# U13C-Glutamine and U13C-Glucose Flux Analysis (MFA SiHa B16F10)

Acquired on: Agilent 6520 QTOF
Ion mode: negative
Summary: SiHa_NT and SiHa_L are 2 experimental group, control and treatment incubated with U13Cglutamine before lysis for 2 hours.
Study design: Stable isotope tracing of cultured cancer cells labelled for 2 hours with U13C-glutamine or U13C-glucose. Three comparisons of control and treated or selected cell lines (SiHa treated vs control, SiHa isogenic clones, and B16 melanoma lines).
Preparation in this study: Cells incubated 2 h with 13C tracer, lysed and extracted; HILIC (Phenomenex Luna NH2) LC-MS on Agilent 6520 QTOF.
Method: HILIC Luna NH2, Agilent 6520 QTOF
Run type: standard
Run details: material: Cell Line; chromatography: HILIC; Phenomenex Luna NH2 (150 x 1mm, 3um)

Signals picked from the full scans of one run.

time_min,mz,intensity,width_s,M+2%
24.96,413.875,3.1e3,6,-
24.96,413.825,2.8e3,6,-
25.03,196.909,2.3e3,13,-
25.06,234.920,5.2e3,240,-
25.06,455.835,3.6e3,381,-
25.16,473.845,9.2e3,391,-
25.23,195.908,2.2e3,45,-
25.25,194.912,1.1e4,46,-
25.25,274.882,6.5e3,10,-
25.25,655.794,2.3e3,362,-
25.38,259.923,2.7e3,9,-
25.40,413.861,3.5e3,13,-
25.40,339.897,2.5e3,91,-
25.50,186.974,2.8e3,312,-
25.55,594.776,3.8e3,262,-
25.56,612.786,2.5e3,346,-
25.70,580.814,3.8e3,363,-
25.71,534.808,1.5e4,385,-
25.73,194.912,1.0e4,45,-
25.73,176.929,2.2e3,16,-
25.85,476.840,1.1e4,382,-
25.86,198.999,3.4e3,9,-
25.93,354.955,4.6e3,219,-
25.98,254.908,2.1e3,64,-
26.10,413.859,3.6e3,18,-
26.11,395.868,1.2e4,387,-
26.16,533.812,4.1e3,378,-
26.21,553.818,2.3e3,334,-
26.23,413.826,3.0e3,21,-
26.33,456.832,1.3e4,388,-
26.35,535.809,6.4e3,388,-
26.35,552.818,5.5e3,376,-
26.35,477.840,3.1e3,362,-
26.40,536.807,5.3e3,347,-
26.43,416.873,3.2e3,388,-
26.45,474.842,3.8e4,383,-
26.45,457.831,5.1e3,385,-
26.46,458.830,4.1e3,382,-
26.46,96.970,2.4e3,210,-
26.51,415.875,4.2e3,383,-
26.55,412.824,9.3e3,389,-
26.56,398.863,1.1e4,388,-
26.58,199.001,4.2e3,203,-
26.60,336.898,7.0e4,365,-
26.61,156.946,7.2e3,374,-
26.61,413.858,3.6e3,17,-
26.61,442.871,2.2e3,15,-
26.63,335.902,1.7e4,364,-
26.63,258.921,1.4e4,379,-
26.65,397.865,1.5e4,388,-
26.65,414.874,1.3e4,385,-
26.65,294.889,6.8e3,277,-
26.66,338.897,1.3e4,359,-
26.68,337.898,1.8e4,344,-
26.70,396.865,5.2e4,386,-
26.70,318.889,5.1e3,335,-
26.70,399.863,3.1e3,340,-
26.70,137.936,2.5e3,325,-
26.70,260.919,2.3e3,242,-
26.75,174.955,1.1e4,407,-
26.75,371.868,3.4e3,168,-
26.76,274.881,7.4e3,400,-
26.78,293.891,8.3e3,224,-
26.78,312.899,3.5e3,251,-
26.78,196.906,3.1e3,391,-
26.80,173.958,1.3e4,362,-
26.80,194.911,1.2e4,53,-
26.80,311.902,3.5e3,178,-
26.80,372.866,2.8e3,226,-
26.81,370.868,1.2e4,222,-
26.83,490.802,3.3e3,201,40
26.85,292.891,3.9e4,227,-
26.85,352.858,1.1e4,321,24
26.85,430.835,5.6e3,331,-
26.85,214.915,3.4e3,195,-
26.88,172.958,1.2e5,378,-
26.90,310.902,1.6e4,229,-
26.90,155.947,9.1e3,378,-
26.90,138.935,2.2e3,279,-
26.91,232.925,4.0e4,314,-
26.91,233.924,6.4e3,214,-
26.91,234.922,5.6e3,137,-
26.91,259.922,2.2e3,13,-
26.95,154.947,8.6e4,375,-
26.95,432.263,2.9e3,72,-
26.96,136.937,2.1e4,364,-
27.03,174.059,2.9e3,126,-
27.10,293.176,2.4e3,22,-
27.10,699.388,2.1e3,40,-
27.11,208.071,2.3e3,64,-
27.13,194.910,8.2e3,54,-
27.13,253.021,2.5e3,53,-
27.15,473.289,2.7e3,63,-
27.15,285.047,2.3e3,33,-
27.18,236.178,3.9e3,13,-
27.18,315.253,2.4e3,16,-
27.18,643.364,2.2e3,41,-
27.20,235.181,1.4e4,20,-
27.20,449.289,3.9e3,49,-
27.21,248.973,5.8e3,88,-
